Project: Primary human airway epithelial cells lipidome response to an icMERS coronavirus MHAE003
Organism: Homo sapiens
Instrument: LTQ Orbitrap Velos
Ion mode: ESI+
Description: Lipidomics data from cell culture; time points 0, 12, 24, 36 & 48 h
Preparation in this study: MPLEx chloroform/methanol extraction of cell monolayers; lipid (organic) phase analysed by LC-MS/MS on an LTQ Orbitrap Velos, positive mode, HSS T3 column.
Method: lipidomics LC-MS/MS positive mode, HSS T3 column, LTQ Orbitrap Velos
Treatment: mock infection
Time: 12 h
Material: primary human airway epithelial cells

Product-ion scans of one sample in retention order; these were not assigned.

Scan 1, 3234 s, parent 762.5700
mz=166.1994 int=1,
mz=184.1421 int=59,
mz=185.0889 int=17,
mz=186.1042 int=22,
mz=187.2128 int=4,
mz=497.7458 int=1,
mz=577.6981 int=100,
mz=578.6865 int=1,
mz=621.7353 int=3,
mz=719.7592 int=2,
mz=744.8411 int=4

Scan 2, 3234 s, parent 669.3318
mz=312.6600 int=7,
mz=512.8361 int=5,
mz=544.7032 int=15,
mz=545.8123 int=9,
mz=549.7587 int=7,
mz=552.9478 int=8,
mz=556.9147 int=7,
mz=567.9861 int=14,
mz=571.7659 int=30,
mz=593.7852 int=6,
mz=605.6741 int=5,
mz=610.7747 int=7,
mz=611.7573 int=7,
mz=612.7569 int=15,
mz=613.6817 int=100,
mz=624.8927 int=7,
mz=625.7491 int=5,
mz=626.8013 int=5,
mz=632.8752 int=8,
mz=650.8081 int=40,
mz=651.8934 int=69,
mz=652.6826 int=55

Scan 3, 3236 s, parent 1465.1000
mz=705.8727 int=6,
mz=706.7905 int=42,
mz=707.7817 int=15,
mz=720.8088 int=7,
mz=732.1569 int=4,
mz=732.7920 int=100,
mz=733.7644 int=39,
mz=746.8234 int=16,
mz=747.8984 int=6,
mz=758.8210 int=48,
mz=759.7944 int=27,
mz=760.8300 int=3,
mz=772.8194 int=7,
mz=773.8522 int=4,
mz=889.8894 int=2,
mz=915.8873 int=7,
mz=917.0204 int=3,
mz=941.9158 int=7,
mz=942.9766 int=9,
mz=944.0049 int=3,
mz=1405.4459 int=5,
mz=1406.4985 int=4

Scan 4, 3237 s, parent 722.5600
mz=184.1339 int=100,
mz=185.1339 int=21,
mz=186.1239 int=3,
mz=256.3152 int=2,
mz=597.7061 int=19,
mz=598.6955 int=10

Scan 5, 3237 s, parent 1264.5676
mz=300.2491 int=22,
mz=428.3717 int=24,
mz=470.9245 int=38,
mz=506.5989 int=23,
mz=532.2866 int=23,
mz=575.8495 int=49,
mz=674.0476 int=32,
mz=703.1199 int=40,
mz=735.0126 int=54,
mz=758.7726 int=58,
mz=759.8615 int=100,
mz=771.0483 int=67,
mz=773.7059 int=51,
mz=816.2699 int=32,
mz=883.9589 int=35,
mz=926.0709 int=21,
mz=1070.8260 int=24,
mz=1079.3314 int=49,
mz=1145.0969 int=39,
mz=1184.0950 int=27,
mz=1206.3507 int=26,
mz=1246.7705 int=63

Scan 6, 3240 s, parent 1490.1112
mz=731.9606 int=3,
mz=732.7693 int=86,
mz=746.7713 int=12,
mz=758.7780 int=100,
mz=759.8424 int=3,
mz=772.8094 int=12,
mz=817.9296 int=1,
mz=843.9589 int=2,
mz=915.9010 int=5,
mz=941.8854 int=6,
mz=1431.3085 int=6

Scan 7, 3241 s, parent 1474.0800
mz=714.7573 int=37,
mz=715.7930 int=45,
mz=716.7844 int=69,
mz=717.6384 int=5,
mz=728.8359 int=5,
mz=729.8350 int=6,
mz=730.8446 int=7,
mz=742.7883 int=4,
mz=756.8398 int=2,
mz=758.8357 int=100,
mz=759.9116 int=53,
mz=760.8035 int=11,
mz=772.7416 int=18,
mz=773.8878 int=9,
mz=801.9779 int=2,
mz=840.9088 int=3,
mz=897.9341 int=2,
mz=898.9208 int=3,
mz=899.9414 int=5,
mz=941.9545 int=8,
mz=943.9784 int=3,
mz=1415.3011 int=5

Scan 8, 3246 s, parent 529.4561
mz=204.1422 int=4,
mz=294.1032 int=4,
mz=319.0665 int=4,
mz=356.6844 int=7,
mz=394.8482 int=4,
mz=398.7254 int=15,
mz=401.4469 int=4,
mz=413.8119 int=7,
mz=424.8158 int=7,
mz=426.6690 int=4,
mz=452.5364 int=7,
mz=454.6894 int=16,
mz=466.8147 int=11,
mz=467.7047 int=6,
mz=472.7732 int=11,
mz=473.5148 int=11,
mz=484.3989 int=5,
mz=492.8061 int=5,
mz=493.7544 int=4,
mz=511.5857 int=100,
mz=512.7377 int=13,
mz=520.7574 int=8

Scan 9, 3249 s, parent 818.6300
mz=184.1746 int=100,
mz=304.3567 int=1,
mz=513.6642 int=1,
mz=605.9136 int=4,
mz=606.8145 int=2,
mz=630.8621 int=1,
mz=631.7414 int=8,
mz=632.8334 int=12,
mz=633.8240 int=39,
mz=733.8624 int=2,
mz=758.7806 int=2,
mz=759.9257 int=6,
mz=760.9626 int=9,
mz=761.9464 int=2,
mz=800.9784 int=20,
mz=802.2296 int=3

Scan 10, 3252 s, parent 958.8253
mz=331.2815 int=7,
mz=354.4154 int=9,
mz=374.2879 int=7,
mz=412.6579 int=9,
mz=437.8202 int=9,
mz=472.9546 int=9,
mz=487.7789 int=9,
mz=496.7775 int=10,
mz=601.9241 int=9,
mz=604.9474 int=10,
mz=605.8564 int=11,
mz=692.5886 int=6,
mz=746.8171 int=12,
mz=756.8796 int=24,
mz=757.8494 int=100,
mz=758.7694 int=22,
mz=759.8713 int=20,
mz=817.8224 int=7,
mz=901.0415 int=9,
mz=940.0729 int=14,
mz=941.1169 int=44,
mz=942.1127 int=23

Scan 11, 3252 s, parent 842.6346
mz=184.1380 int=10,
mz=504.5930 int=2,
mz=563.7874 int=1,
mz=601.8246 int=1,
mz=655.8364 int=9,
mz=656.9373 int=18,
mz=657.7852 int=100,
mz=658.7963 int=2,
mz=721.7747 int=1,
mz=782.9399 int=1,
mz=784.0447 int=5,
mz=784.9146 int=15,
mz=789.7532 int=1,
mz=824.9425 int=13,
mz=825.9497 int=1

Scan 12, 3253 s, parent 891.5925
mz=607.6908 int=2,
mz=631.8234 int=13,
mz=746.9188 int=1,
mz=758.8315 int=11,
mz=759.8625 int=26,
mz=760.8169 int=100,
mz=873.8440 int=4

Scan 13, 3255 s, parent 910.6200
mz=364.3867 int=11,
mz=390.4461 int=6,
mz=561.8060 int=5,
mz=575.7642 int=8,
mz=577.8412 int=5,
mz=603.8439 int=5,
mz=605.8215 int=19,
mz=613.8105 int=4,
mz=647.7836 int=5,
mz=715.4741 int=5,
mz=716.6686 int=60,
mz=724.7272 int=100,
mz=725.7302 int=13,
mz=740.9092 int=4,
mz=757.8140 int=4,
mz=797.9725 int=4,
mz=799.0380 int=5,
mz=852.5985 int=10,
mz=853.2087 int=4,
mz=854.0023 int=7,
mz=878.6135 int=4,
mz=892.8826 int=17

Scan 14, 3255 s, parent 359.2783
mz=89.1174 int=11,
mz=95.9829 int=4,
mz=111.1236 int=3,
mz=117.0206 int=3,
mz=123.8292 int=4,
mz=135.1074 int=100,
mz=136.0004 int=7,
mz=136.9360 int=5,
mz=180.1192 int=4,
mz=236.9460 int=3,
mz=245.8847 int=2,
mz=246.7446 int=23,
mz=248.2572 int=3,
mz=331.3724 int=4,
mz=340.6921 int=18,
mz=342.3910 int=3,
mz=343.1845 int=2,
mz=354.0212 int=2

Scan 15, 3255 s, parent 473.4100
mz=89.0678 int=2,
mz=117.1028 int=2,
mz=135.0370 int=26,
mz=136.0610 int=9,
mz=137.0695 int=8,
mz=177.1848 int=5,
mz=201.1844 int=1,
mz=203.2234 int=1,
mz=207.0480 int=2,
mz=247.1416 int=15,
mz=248.2146 int=22,
mz=249.2109 int=14,
mz=358.2471 int=4,
mz=360.4329 int=72,
mz=361.3803 int=100,
mz=376.6784 int=1,
mz=416.4828 int=3,
mz=417.4012 int=45,
mz=418.1044 int=2,
mz=455.6785 int=23,
mz=456.7954 int=3

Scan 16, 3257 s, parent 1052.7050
mz=269.3128 int=6,
mz=277.2096 int=1,
mz=309.3744 int=9,
mz=353.3330 int=1,
mz=472.5556 int=1,
mz=530.6790 int=2,
mz=548.7967 int=31,
mz=566.7625 int=10,
mz=710.8578 int=6,
mz=718.5403 int=1,
mz=728.7202 int=5,
mz=865.2635 int=1,
mz=872.8705 int=11,
mz=890.3593 int=1,
mz=890.9612 int=11,
mz=910.9556 int=2,
mz=944.3795 int=1,
mz=977.1549 int=1,
mz=1020.9894 int=2,
mz=1035.0334 int=100,
mz=1035.9318 int=6

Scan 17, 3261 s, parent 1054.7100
mz=451.3464 int=3,
mz=531.7821 int=3,
mz=548.9408 int=21,
mz=549.9230 int=8,
mz=550.8104 int=22,
mz=566.5771 int=3,
mz=567.9033 int=6,
mz=601.7065 int=3,
mz=711.3400 int=6,
mz=712.7594 int=6,
mz=716.7678 int=6,
mz=857.4174 int=3,
mz=874.4468 int=3,
mz=875.1616 int=12,
mz=892.3159 int=3,
mz=893.0024 int=14,
mz=912.2030 int=4,
mz=995.8081 int=4,
mz=997.0886 int=4,
mz=1022.9872 int=9,
mz=1037.0398 int=100,
mz=1037.9807 int=8

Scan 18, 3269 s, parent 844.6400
mz=184.1999 int=40,
mz=185.1698 int=11,
mz=462.7331 int=6,
mz=644.7242 int=8,
mz=645.8312 int=7,
mz=657.8912 int=18,
mz=658.9271 int=6,
mz=659.9313 int=100,
mz=661.5697 int=6,
mz=694.2133 int=5,
mz=732.8220 int=6,
mz=742.9849 int=5,
mz=758.9740 int=10,
mz=759.9080 int=35,
mz=773.8619 int=5,
mz=784.9099 int=14,
mz=785.9431 int=14,
mz=786.9617 int=42,
mz=800.9609 int=11,
mz=815.2271 int=5,
mz=827.0256 int=44,
mz=828.0220 int=16

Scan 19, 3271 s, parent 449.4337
mz=141.1621 int=10,
mz=151.1845 int=29,
mz=155.1240 int=12,
mz=163.2050 int=8,
mz=225.2769 int=69,
mz=281.3440 int=100,
mz=282.0753 int=6,
mz=295.3704 int=89,
mz=296.0312 int=7,
mz=430.9556 int=15,
mz=432.4334 int=15

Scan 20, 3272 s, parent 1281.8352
mz=464.8462 int=15,
mz=499.5088 int=15,
mz=588.5881 int=16,
mz=667.0227 int=39,
mz=741.7440 int=19,
mz=757.5272 int=23,
mz=758.9275 int=100,
mz=759.8926 int=15,
mz=784.9264 int=47,
mz=787.0049 int=56,
mz=942.2966 int=16,
mz=957.2863 int=15,
mz=1027.2034 int=22,
mz=1121.3336 int=18,
mz=1160.1393 int=15,
mz=1194.5353 int=14,
mz=1206.9233 int=18,
mz=1208.0729 int=19,
mz=1238.1434 int=20,
mz=1246.2990 int=16,
mz=1264.2472 int=17,
mz=1264.8689 int=13

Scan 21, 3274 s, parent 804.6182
mz=184.1068 int=100,
mz=184.9613 int=6,
mz=246.1342 int=8,
mz=247.1499 int=4,
mz=397.4518 int=5,
mz=408.3901 int=3,
mz=502.5385 int=4,
mz=504.6970 int=2,
mz=522.6559 int=7,
mz=549.6965 int=5,
mz=605.8405 int=26,
mz=618.9233 int=3,
mz=619.8615 int=43,
mz=621.7924 int=10,
mz=635.7222 int=2,
mz=642.9488 int=3,
mz=745.7802 int=41,
mz=746.8529 int=15,
mz=761.1991 int=4,
mz=773.0277 int=2,
mz=786.8514 int=25,
mz=787.8496 int=8

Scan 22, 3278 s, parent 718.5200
mz=184.1272 int=100,
mz=185.1269 int=20,
mz=186.0539 int=3,
mz=477.4326 int=1,
mz=575.7883 int=12,
mz=576.7208 int=96,
mz=577.7269 int=41,
mz=578.8997 int=1,
mz=658.8353 int=1,
mz=659.7227 int=2,
mz=660.6669 int=2,
mz=661.6714 int=2,
mz=699.9650 int=2,
mz=700.8542 int=1

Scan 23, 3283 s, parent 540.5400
mz=504.7101 int=2,
mz=505.6630 int=3,
mz=522.7043 int=100,
mz=523.6951 int=9

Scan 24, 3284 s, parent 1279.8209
mz=371.0576 int=15,
mz=592.1918 int=11,
mz=728.9364 int=17,
mz=745.7627 int=13,
mz=758.7782 int=35,
mz=784.9003 int=22,
mz=795.0603 int=13,
mz=814.7704 int=15,
mz=939.2897 int=18,
mz=970.2852 int=33,
mz=989.0424 int=100,
mz=1077.8679 int=16,
mz=1081.6495 int=13,
mz=1112.2328 int=16,
mz=1113.8260 int=16,
mz=1136.7079 int=18,
mz=1194.6571 int=28,
mz=1227.3934 int=15,
mz=1234.2104 int=34,
mz=1250.7266 int=15,
mz=1262.1890 int=80,
mz=1277.1465 int=16

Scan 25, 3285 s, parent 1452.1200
mz=692.7386 int=92,
mz=693.7733 int=100,
mz=694.7804 int=23,
mz=706.7763 int=12,
mz=707.7668 int=11,
mz=708.8226 int=3,
mz=746.8151 int=4,
mz=758.7990 int=61,
mz=759.7933 int=77,
mz=760.8312 int=21,
mz=772.8116 int=14,
mz=773.8141 int=16,
mz=774.9238 int=5,
mz=875.9751 int=2,
mz=876.8129 int=3,
mz=877.8947 int=2,
mz=941.9023 int=6,
mz=942.9980 int=14,
mz=943.9225 int=3,
mz=1391.5400 int=2,
mz=1392.4058 int=5,
mz=1393.5077 int=5

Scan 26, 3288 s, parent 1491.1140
mz=706.8188 int=4,
mz=707.8480 int=4,
mz=732.7852 int=37,
mz=733.8038 int=44,
mz=734.8816 int=14,
mz=746.7919 int=100,
mz=747.8013 int=9,
mz=748.8317 int=2,
mz=758.8477 int=42,
mz=759.8275 int=44,
mz=760.8361 int=24,
mz=772.7928 int=6,
mz=773.7958 int=8,
mz=784.8774 int=4,
mz=785.8879 int=5,
mz=786.8488 int=2,
mz=916.9059 int=2,
mz=929.9148 int=6,
mz=941.9974 int=3,
mz=942.9545 int=2,
mz=1432.4965 int=5,
mz=1433.4534 int=4

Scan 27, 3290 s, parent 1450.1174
mz=690.8176 int=2,
mz=692.7611 int=100,
mz=693.7955 int=3,
mz=704.7219 int=2,
mz=706.9050 int=10,
mz=716.8884 int=3,
mz=717.8423 int=3,
mz=718.9019 int=2,
mz=732.8596 int=3,
mz=733.8472 int=4,
mz=734.9525 int=2,
mz=746.9271 int=2,
mz=758.8111 int=73,
mz=759.8690 int=3,
mz=772.8380 int=11,
mz=773.9111 int=1,
mz=778.0074 int=1,
mz=843.9818 int=2,
mz=875.9581 int=3,
mz=883.0389 int=2,
mz=941.8971 int=10,
mz=1391.4473 int=5

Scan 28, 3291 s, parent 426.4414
mz=153.1279 int=18,
mz=168.1049 int=14,
mz=184.2290 int=17,
mz=200.0886 int=16,
mz=227.1070 int=19,
mz=257.9378 int=27,
mz=260.1211 int=24,
mz=297.6968 int=46,
mz=301.7598 int=34,
mz=329.7589 int=15,
mz=353.6786 int=100,
mz=355.9353 int=41,
mz=356.7582 int=72,
mz=358.6732 int=21,
mz=366.6794 int=71,
mz=369.8471 int=19,
mz=382.7543 int=26,
mz=384.7234 int=69,
mz=390.7670 int=28,
mz=392.7493 int=17,
mz=394.4031 int=22,
mz=397.6729 int=24

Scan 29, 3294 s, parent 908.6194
mz=227.2759 int=94,
mz=312.2648 int=32,
mz=322.0911 int=32,
mz=585.7086 int=33,
mz=587.0278 int=32,
mz=611.6253 int=44,
mz=614.2043 int=33,
mz=629.8845 int=73,
mz=631.7538 int=87,
mz=641.0950 int=33,
mz=648.9434 int=100,
mz=676.6801 int=32,
mz=688.8021 int=51,
mz=709.7098 int=56,
mz=720.2908 int=65,
mz=755.9608 int=41,
mz=767.7463 int=43,
mz=794.6249 int=39,
mz=848.6691 int=33,
mz=876.9032 int=43,
mz=890.7435 int=40,
mz=892.0597 int=46

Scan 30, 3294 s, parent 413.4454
mz=201.1541 int=1,
mz=203.2084 int=3,
mz=215.2430 int=1,
mz=221.7490 int=2,
mz=241.8026 int=3,
mz=279.3319 int=2,
mz=298.8380 int=1,
mz=302.3120 int=2,
mz=341.7093 int=10,
mz=343.4051 int=5,
mz=353.3952 int=5,
mz=355.9113 int=2,
mz=356.6756 int=13,
mz=369.2351 int=100,
mz=370.3245 int=2,
mz=371.4367 int=2,
mz=394.8149 int=32,
mz=395.6799 int=38
